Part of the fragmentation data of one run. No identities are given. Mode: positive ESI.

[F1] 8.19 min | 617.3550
142.935, 49
162.968, 56
225.147, 56
234.117, 60
239.081, 53
265.105, 81
365.124, 58
497.381, 100
498.384, 74
513.372, 67
514.375, 49
530.262, 60
537.439, 86
539.486, 49
542.919, 58
572.425, 53
575.405, 49
614.478, 51

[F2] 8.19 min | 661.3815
142.937, 33
191.180, 30
195.063, 30
221.075, 36
233.175, 30
243.116, 30
283.110, 58
287.144, 42
331.187, 30
334.295, 32
366.141, 32
406.749, 33
497.377, 53
541.404, 100
542.401, 50
576.402, 33
581.400, 50
616.451, 34

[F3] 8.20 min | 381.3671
116.061, 21
117.069, 22
119.087, 44
123.115, 21
129.071, 21
131.081, 23
133.100, 38
141.157, 21
145.102, 32
159.119, 100
173.128, 38
201.158, 30
255.220, 30
262.254, 25
275.276, 23
287.267, 21
320.270, 23
323.982, 21

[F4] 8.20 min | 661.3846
142.937, 30
195.064, 13
202.109, 14
237.072, 18
239.083, 28
241.828, 15
265.095, 21
283.110, 13
287.144, 17
331.181, 19
335.175, 14
417.092, 15
497.386, 14
541.410, 100
542.411, 54
557.405, 19
582.489, 14
659.459, 19

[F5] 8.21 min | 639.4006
221.134, 3
295.190, 3
298.162, 3
337.106, 4
505.400, 3
515.391, 6
516.385, 3
538.447, 3
539.423, 3
559.418, 100
560.421, 29
561.426, 11
562.417, 4
597.418, 3
598.249, 3
604.510, 3
629.471, 3
637.419, 3

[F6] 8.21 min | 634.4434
133.087, 10
221.131, 5
250.157, 4
291.121, 4
299.293, 6
327.203, 8
329.251, 4
345.320, 5
464.366, 5
537.434, 29
538.448, 9
539.440, 4
554.462, 100
555.468, 51
556.477, 9
559.417, 27
582.922, 4
609.183, 5

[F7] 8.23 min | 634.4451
105.073, 5
133.088, 11
134.090, 5
247.213, 5
265.163, 6
283.263, 6
323.227, 5
327.204, 7
537.436, 42
538.448, 22
554.461, 100
555.465, 68
556.468, 10
559.417, 27
586.446, 6
593.420, 5
629.455, 9
631.597, 5

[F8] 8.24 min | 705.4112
239.085, 7
240.093, 6
265.104, 8
287.139, 7
338.197, 7
365.134, 100
366.140, 37
425.247, 6
581.392, 5
585.435, 52
586.437, 30
601.432, 6
603.448, 9
604.454, 9
605.451, 11
626.496, 7
682.473, 6
703.436, 7

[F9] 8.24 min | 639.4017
252.161, 2
258.155, 2
342.308, 2
342.345, 2
400.318, 2
538.448, 3
554.464, 3
555.471, 3
556.466, 4
559.202, 2
559.267, 3
559.418, 100
560.419, 37
561.425, 14
562.430, 3
628.947, 2
637.424, 3

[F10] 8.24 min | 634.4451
137.063, 4
177.112, 9
192.111, 5
199.117, 4
221.141, 4
280.106, 4
327.202, 9
493.526, 4
502.931, 6
503.306, 4
537.432, 21
538.438, 9
539.453, 9
554.461, 100
555.462, 31
556.463, 4
559.417, 30
571.862, 5

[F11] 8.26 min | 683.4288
133.088, 5
169.995, 5
184.096, 5
303.217, 5
307.208, 5
337.108, 24
338.107, 18
365.133, 20
366.140, 23
420.359, 5
428.746, 6
559.406, 8
582.458, 7
600.490, 19
603.444, 100
604.446, 44
605.460, 11
629.271, 5

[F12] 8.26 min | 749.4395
231.194, 9
243.175, 10
282.708, 10
298.740, 19
327.758, 9
356.775, 13
365.136, 13
585.431, 13
629.462, 100
629.615, 11
630.467, 39
631.479, 20
647.470, 32
648.478, 40
649.475, 15
661.362, 13
743.570, 9
746.554, 10

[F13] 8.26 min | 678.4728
104.857, 4
105.071, 4
227.163, 4
235.103, 4
265.163, 4
310.195, 4
337.103, 50
338.105, 11
346.974, 4
365.135, 100
366.137, 18
367.137, 5
380.980, 4
581.460, 9
598.487, 47
599.490, 23
600.505, 5
603.445, 23

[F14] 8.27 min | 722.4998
123.120, 9
275.087, 10
277.235, 10
287.142, 9
338.108, 16
342.253, 9
351.220, 12
355.237, 10
381.109, 13
521.389, 10
626.521, 18
642.511, 100
643.517, 39
647.485, 18
668.300, 9
719.374, 13
719.597, 10
720.362, 10

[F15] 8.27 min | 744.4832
173.154, 9
191.109, 5
203.009, 5
233.080, 6
365.131, 5
366.299, 5
406.316, 5
453.406, 6
513.167, 5
629.456, 17
644.520, 6
647.470, 100
648.408, 5
648.475, 37
649.474, 16
650.471, 5
663.448, 8
664.448, 5

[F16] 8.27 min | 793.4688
123.114, 17
142.970, 15
244.128, 17
353.082, 17
406.316, 17
481.374, 15
645.437, 15
673.486, 100
674.485, 46
675.500, 18
691.482, 23
692.490, 28
693.504, 36
694.489, 19
707.582, 16
720.360, 16
721.946, 21
791.553, 17

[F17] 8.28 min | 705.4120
105.033, 11
145.022, 6
276.038, 6
283.113, 6
365.136, 100
366.136, 26
405.294, 7
449.319, 6
537.372, 7
585.432, 50
586.439, 18
587.439, 13
604.439, 14
605.439, 7
617.325, 6
625.504, 7
626.485, 7
644.541, 6

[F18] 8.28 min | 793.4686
233.172, 11
243.994, 17
265.100, 15
267.158, 11
297.291, 14
353.224, 13
355.991, 12
366.149, 11
541.400, 11
673.419, 12
673.485, 100
674.487, 58
675.494, 24
676.496, 12
692.495, 50
693.501, 23
694.504, 11
705.390, 20

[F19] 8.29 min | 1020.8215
108.088, 57
115.112, 59
165.077, 59
173.151, 100
231.194, 54
272.196, 62
289.240, 54
323.216, 57
336.867, 51
337.107, 51
350.252, 57
365.137, 51
377.194, 57
818.405, 51
840.533, 51
927.577, 62
1016.573, 51
1018.501, 43

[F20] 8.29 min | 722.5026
133.090, 11
149.054, 8
165.089, 8
303.096, 8
324.308, 14
343.319, 9
365.118, 8
381.110, 8
498.140, 8
584.402, 8
625.494, 13
642.514, 100
643.517, 39
644.524, 12
645.541, 12
647.470, 27
687.444, 8
720.515, 8

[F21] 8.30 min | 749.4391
142.938, 9
175.138, 8
237.068, 12
239.105, 12
243.116, 12
269.719, 14
287.143, 10
299.242, 9
337.108, 9
356.791, 9
542.418, 8
585.430, 18
629.460, 100
630.455, 35
631.465, 15
647.463, 9
648.472, 10
649.479, 13

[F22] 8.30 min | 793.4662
151.029, 12
211.239, 12
222.883, 12
235.073, 11
293.246, 11
347.759, 11
365.130, 22
493.156, 11
547.282, 13
549.401, 11
630.449, 14
673.485, 100
674.491, 80
691.502, 15
692.498, 27
693.510, 39
694.490, 14
791.594, 12

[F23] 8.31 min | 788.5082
119.081, 4
141.117, 7
189.053, 4
203.128, 5
365.134, 17
375.197, 4
407.379, 4
443.285, 11
444.282, 8
445.275, 4
477.444, 4
478.344, 4
537.364, 4
647.457, 4
673.484, 20
691.495, 100
692.500, 37
693.502, 14

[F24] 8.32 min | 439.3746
95.086, 28
107.087, 27
109.066, 22
119.086, 34
121.099, 25
135.080, 23
145.099, 40
149.062, 92
149.100, 24
158.106, 23
164.110, 23
187.152, 25
191.109, 23
191.171, 29
195.121, 24
255.229, 100
349.333, 24
436.205, 27

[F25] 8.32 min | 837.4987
107.964, 28
121.108, 22
155.068, 28
239.099, 25
255.049, 23
283.160, 26
356.070, 22
359.213, 23
425.290, 22
487.287, 22
716.028, 23
717.507, 100
718.513, 39
735.525, 26
736.531, 58
737.485, 23
737.537, 34
758.607, 22

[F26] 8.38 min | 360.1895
105.034, 37
106.036, 5
107.039, 3
117.951, 3
163.075, 100
164.076, 11
165.080, 3
195.121, 3
205.955, 3
236.992, 3
279.222, 3
323.263, 3

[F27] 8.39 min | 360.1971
102.058, 2
105.034, 53
106.036, 4
162.981, 2
163.076, 100
164.080, 12
165.084, 3
197.187, 2
302.020, 2
323.231, 3

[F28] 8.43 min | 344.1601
105.033, 18
105.122, 6
105.961, 8
106.036, 6
131.882, 8
139.109, 5
163.076, 100
164.075, 18
167.994, 6
175.957, 7
185.128, 6
217.199, 8
261.112, 9
289.282, 7
307.300, 7

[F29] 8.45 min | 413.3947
105.069, 50
107.087, 17
117.070, 18
119.085, 17
129.068, 24
147.117, 18
159.115, 25
177.127, 19
199.147, 16
201.164, 15
213.163, 28
215.177, 16
231.175, 16
235.245, 27
395.365, 100
396.367, 52
397.372, 23
411.353, 22

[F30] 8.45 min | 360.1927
105.034, 43
106.035, 5
163.045, 2
163.076, 100
164.079, 24
251.158, 3
308.056, 2
323.177, 3
340.353, 2

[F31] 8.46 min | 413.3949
105.069, 11
109.104, 11
119.088, 11
135.120, 11
145.101, 16
147.117, 14
149.131, 11
159.118, 24
163.144, 12
173.136, 11
175.148, 12
187.150, 12
213.161, 13
247.239, 12
353.315, 13
395.366, 100
396.369, 18
411.359, 29

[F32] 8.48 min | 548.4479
173.154, 32
174.155, 15
175.133, 25
214.152, 15
231.195, 14
233.175, 18
269.719, 11
270.219, 28
292.255, 12
298.737, 23
299.240, 14
299.739, 16
300.236, 11
539.915, 86
540.413, 100
540.915, 42
542.391, 22
542.891, 25

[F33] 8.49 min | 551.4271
117.090, 17
173.150, 50
214.191, 19
231.193, 33
270.228, 15
278.212, 17
295.227, 17
301.218, 38
539.906, 85
540.415, 37
540.919, 38
542.392, 52
542.889, 36
543.394, 31
543.918, 20
548.425, 71
548.926, 100
549.425, 28

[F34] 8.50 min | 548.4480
173.152, 28
214.154, 13
231.196, 14
269.720, 14
270.216, 10
272.197, 12
298.738, 11
327.751, 10
337.103, 20
356.781, 13
385.802, 11
539.908, 100
540.411, 55
540.912, 14
541.421, 12
542.387, 28
542.893, 17
545.364, 14

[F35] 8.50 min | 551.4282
115.111, 23
117.091, 23
173.154, 43
231.195, 34
269.719, 30
293.208, 26
295.227, 26
298.738, 23
301.218, 24
328.759, 33
539.913, 82
540.410, 71
542.388, 79
542.890, 42
543.387, 32
548.421, 75
548.924, 100
549.429, 56

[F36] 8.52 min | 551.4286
115.112, 22
173.153, 39
175.132, 17
231.197, 24
251.183, 15
269.718, 31
270.225, 16
299.241, 18
539.910, 42
540.419, 79
540.912, 50
541.420, 39
542.388, 72
542.890, 38
543.393, 20
548.422, 58
548.927, 100
549.430, 36

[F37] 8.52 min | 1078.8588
173.151, 85
184.896, 96
256.120, 78
289.235, 89
334.826, 70
337.100, 74
405.316, 100
523.393, 70
562.971, 74
589.136, 70
590.310, 70
651.353, 74
817.007, 74
904.273, 81
1062.809, 81
1074.398, 81
1075.017, 85
1076.774, 67

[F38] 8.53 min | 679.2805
95.080, 5
105.036, 4
121.103, 5
205.114, 4
209.028, 4
220.990, 5
234.988, 4
249.130, 5
320.868, 4
337.103, 60
338.110, 17
365.136, 100
366.142, 45
367.137, 9
399.702, 5
573.946, 4
605.464, 4
676.591, 6

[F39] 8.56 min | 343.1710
81.989, 4
91.053, 5
105.033, 36
106.036, 4
115.075, 4
137.098, 4
162.983, 5
163.076, 100
164.079, 33
175.973, 4
191.172, 4
205.074, 4
213.136, 4
261.115, 5
275.081, 5
329.210, 4
340.361, 4
341.150, 4

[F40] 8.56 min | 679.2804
110.096, 3
141.117, 4
173.151, 3
233.172, 3
242.187, 4
248.161, 3
277.928, 3
308.852, 3
337.103, 50
338.105, 13
339.116, 6
365.135, 100
366.138, 27
368.137, 3
472.327, 3
528.807, 4
547.966, 3
660.985, 3

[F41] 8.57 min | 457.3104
77.923, 67
141.113, 56
171.117, 58
217.161, 72
223.114, 61
235.052, 56
271.249, 56
290.830, 56
319.126, 53
342.989, 56
347.177, 50
387.869, 53
392.362, 58
403.246, 100
413.272, 58
414.048, 58
428.100, 56
454.343, 61

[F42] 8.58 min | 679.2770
103.020, 3
127.050, 4
148.111, 3
149.056, 3
164.082, 3
217.082, 3
226.118, 3
257.188, 4
271.213, 4
330.839, 3
337.105, 52
338.106, 19
365.135, 100
366.138, 21
367.138, 10
475.062, 3
640.449, 3
676.617, 3

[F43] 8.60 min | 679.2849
144.852, 3
244.090, 3
284.272, 3
311.938, 3
336.823, 3
337.104, 45
337.878, 3
338.105, 11
339.181, 3
340.173, 3
348.999, 3
365.134, 100
365.341, 3
366.140, 28
367.141, 4
368.200, 3
458.991, 3
677.518, 3

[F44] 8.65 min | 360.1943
105.034, 31
106.035, 6
163.004, 2
163.076, 100
164.077, 10
165.077, 2
295.220, 2
296.890, 2
333.721, 2
343.232, 2

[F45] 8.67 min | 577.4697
117.092, 15
141.110, 15
173.153, 16
261.109, 27
272.200, 17
298.738, 12
304.950, 13
337.103, 38
338.116, 18
365.130, 36
366.133, 18
445.314, 13
568.879, 14
568.935, 53
569.437, 100
569.941, 20
571.416, 38
571.914, 24

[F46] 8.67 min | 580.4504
115.109, 35
141.113, 19
173.152, 39
261.710, 20
269.723, 32
272.193, 25
337.103, 29
341.161, 20
560.492, 34
563.014, 20
568.931, 30
569.429, 69
569.944, 34
571.409, 31
571.910, 23
577.446, 52
577.945, 100
578.448, 64

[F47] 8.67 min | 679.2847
243.096, 2
337.104, 48
338.107, 19
339.116, 4
365.136, 100
366.141, 26
367.145, 4
549.163, 2
677.468, 4
677.618, 2

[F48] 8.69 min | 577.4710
115.113, 16
117.090, 11
173.154, 17
174.153, 12
175.131, 16
233.175, 15
261.112, 13
289.235, 16
337.104, 22
338.103, 17
365.133, 10
568.931, 100
569.437, 84
569.931, 28
570.431, 11
571.411, 32
571.909, 16
572.415, 18

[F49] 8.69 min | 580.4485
115.113, 16
173.155, 22
231.200, 14
233.173, 13
269.722, 15
405.325, 11
485.338, 12
561.375, 11
568.931, 32
569.433, 59
569.939, 27
570.441, 10
571.410, 25
571.918, 30
572.413, 15
577.448, 69
577.946, 100
578.446, 42

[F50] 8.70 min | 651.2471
95.084, 5
107.969, 6
141.113, 6
225.094, 5
234.074, 6
259.844, 5
291.210, 5
337.105, 100
338.109, 33
339.113, 15
363.250, 6
365.132, 4
407.371, 7
518.297, 6
583.206, 5
586.451, 5
633.413, 5

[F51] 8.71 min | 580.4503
115.111, 12
117.090, 14
173.153, 44
231.195, 16
298.744, 13
299.740, 9
337.104, 10
359.254, 10
388.277, 10
568.935, 38
569.430, 39
569.930, 24
571.408, 43
571.911, 25
572.409, 12
577.447, 100
577.947, 84
578.450, 52

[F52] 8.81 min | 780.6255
117.092, 10
173.149, 10
175.957, 9
217.140, 10
283.259, 9
327.290, 10
337.104, 51
359.032, 10
365.136, 100
366.137, 33
397.047, 9
441.311, 10
471.306, 48
613.302, 11
772.083, 10
777.468, 10
778.663, 12
778.713, 12

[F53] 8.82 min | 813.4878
107.039, 5
109.066, 4
146.121, 5
267.135, 5
289.079, 5
298.204, 5
337.100, 5
365.135, 100
366.138, 33
421.330, 5
471.005, 5
471.086, 5
471.310, 46
472.312, 13
473.309, 6
490.360, 5
767.477, 5
785.551, 5

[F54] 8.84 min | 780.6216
115.112, 9
117.091, 13
147.087, 10
151.083, 9
231.196, 13
232.932, 10
255.230, 9
299.734, 10
337.106, 12
347.270, 8
365.135, 100
366.135, 16
369.239, 9
387.262, 10
421.228, 9
471.309, 15
777.386, 9
778.273, 10

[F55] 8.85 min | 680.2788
261.112, 4
337.105, 45
338.107, 10
365.135, 100
366.138, 21
367.142, 3
495.264, 3
663.454, 3
677.464, 3

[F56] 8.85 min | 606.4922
155.135, 18
173.151, 33
261.106, 38
272.709, 15
337.108, 27
356.780, 16
365.136, 100
366.138, 42
388.285, 19
423.367, 21
597.962, 52
598.036, 16
598.448, 42
598.522, 16
598.955, 54
600.430, 21
603.275, 16
603.398, 17

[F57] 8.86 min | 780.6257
115.110, 15
166.934, 8
173.151, 8
232.201, 6
244.103, 6
255.235, 5
261.189, 6
289.238, 7
327.240, 6
327.755, 7
337.106, 15
365.136, 100
365.231, 9
366.136, 30
435.782, 6
621.401, 8
714.534, 7
777.769, 6

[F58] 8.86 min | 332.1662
105.032, 54
107.977, 7
148.809, 6
149.059, 100
150.063, 15
152.988, 5
158.960, 6
191.057, 6
239.016, 5
249.152, 5
279.192, 5
313.049, 5
315.079, 5

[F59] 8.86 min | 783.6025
115.073, 4
115.112, 5
173.154, 5
231.194, 7
243.135, 3
278.717, 4
319.741, 4
331.734, 4
337.101, 4
349.249, 4
365.135, 100
366.139, 14
367.139, 4
427.300, 5
780.597, 15
781.096, 21
781.603, 16
782.094, 5

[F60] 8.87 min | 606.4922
115.112, 21
159.139, 20
160.125, 22
173.153, 52
175.135, 19
193.107, 15
261.112, 25
269.727, 17
283.244, 17
327.759, 56
365.136, 78
366.138, 51
597.956, 100
598.452, 64
598.775, 15
598.962, 37
600.427, 28
600.942, 20

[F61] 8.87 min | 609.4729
115.113, 24
117.096, 17
173.155, 32
256.153, 14
347.278, 15
423.361, 72
424.368, 21
447.317, 14
597.956, 34
598.457, 32
598.956, 33
599.459, 20
600.433, 43
600.927, 55
606.467, 64
606.970, 100
607.469, 94
607.968, 41

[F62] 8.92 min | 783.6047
115.110, 25
117.091, 22
155.103, 10
157.125, 11
173.153, 21
175.132, 17
328.759, 12
347.240, 10
365.135, 100
366.137, 32
439.088, 10
680.543, 10
774.552, 12
780.590, 85
781.092, 84
781.507, 11
781.605, 30
782.098, 34

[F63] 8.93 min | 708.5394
248.045, 3
269.247, 3
308.300, 3
323.145, 3
327.077, 12
339.884, 3
365.135, 100
365.183, 4
366.138, 27
367.137, 3
383.142, 7
439.203, 14
440.207, 6
495.270, 6
497.276, 3
657.248, 3
663.458, 8
664.450, 5

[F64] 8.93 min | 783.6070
101.100, 8
115.110, 14
173.155, 20
174.160, 8
185.136, 8
365.135, 100
366.139, 41
367.139, 12
429.277, 12
644.410, 11
721.748, 10
772.047, 13
772.564, 12
780.586, 71
780.653, 10
781.094, 73
781.592, 44
782.092, 20

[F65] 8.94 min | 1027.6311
243.947, 8
277.073, 9
351.049, 8
363.682, 7
365.135, 100
366.134, 42
368.142, 7
495.275, 7
606.267, 7
617.807, 7
663.443, 8
664.459, 12
685.433, 20
685.688, 8
686.448, 6
711.295, 8
877.573, 7
1024.698, 7

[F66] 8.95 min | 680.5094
251.044, 4
260.935, 3
261.109, 5
327.077, 8
337.104, 51
338.108, 14
365.135, 100
366.139, 27
367.152, 3
383.139, 17
384.147, 5
439.203, 19
440.210, 5
495.270, 6
608.384, 3
663.451, 52
664.455, 17
665.459, 8

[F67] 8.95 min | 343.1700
105.034, 100
106.035, 8
145.109, 7
163.074, 73
164.077, 22
165.082, 4
260.069, 9
261.182, 5
283.160, 8
295.056, 8
295.220, 10
340.354, 7
341.261, 7
341.297, 8
341.375, 8

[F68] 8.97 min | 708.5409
327.079, 4
365.135, 100
365.261, 2
366.139, 18
367.143, 6
383.140, 4
439.201, 3
440.208, 3
495.268, 6
496.272, 2
663.452, 13
664.455, 6

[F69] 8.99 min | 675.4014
157.127, 3
215.167, 3
261.113, 5
267.139, 3
337.105, 65
337.904, 3
338.109, 3
343.158, 3
360.187, 3
365.135, 100
366.142, 8
401.262, 3
551.328, 3
551.374, 3
630.075, 3
663.452, 8
672.519, 4
673.504, 4

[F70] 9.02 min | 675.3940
142.111, 4
149.058, 6
198.129, 5
215.170, 4
244.168, 4
275.200, 4
289.972, 4
337.103, 53
365.135, 100
365.698, 4
366.139, 22
366.839, 4
383.134, 14
439.215, 5
450.249, 4
525.624, 5
590.493, 4
663.458, 5

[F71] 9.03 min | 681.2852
298.743, 3
302.245, 3
327.079, 3
328.076, 3
337.103, 47
338.108, 16
365.135, 100
366.138, 20
367.140, 6
383.140, 9
439.206, 13
440.204, 4
495.269, 8
496.270, 3
607.388, 3
663.449, 12
664.461, 7
665.467, 3

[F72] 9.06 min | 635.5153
116.117, 19
117.092, 35
123.118, 18
148.050, 16
173.156, 26
184.180, 16
266.252, 17
269.722, 16
277.172, 17
327.758, 16
338.105, 27
611.369, 19
626.970, 100
627.478, 39
629.954, 39
630.465, 17
631.948, 24
633.519, 21

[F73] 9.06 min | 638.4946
102.074, 22
115.113, 32
173.155, 33
231.190, 30
236.233, 21
244.177, 24
327.754, 36
365.141, 31
622.551, 22
626.975, 28
627.479, 36
627.972, 50
629.461, 26
635.491, 84
635.582, 22
635.986, 100
636.494, 54
636.985, 28

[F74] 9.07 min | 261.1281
95.084, 80
107.966, 67
120.996, 73
224.140, 100
259.092, 50

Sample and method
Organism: Homo sapiens
Instrument: maXis
Preparation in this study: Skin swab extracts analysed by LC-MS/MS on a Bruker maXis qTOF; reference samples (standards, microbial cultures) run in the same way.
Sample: material: skin swab
Project: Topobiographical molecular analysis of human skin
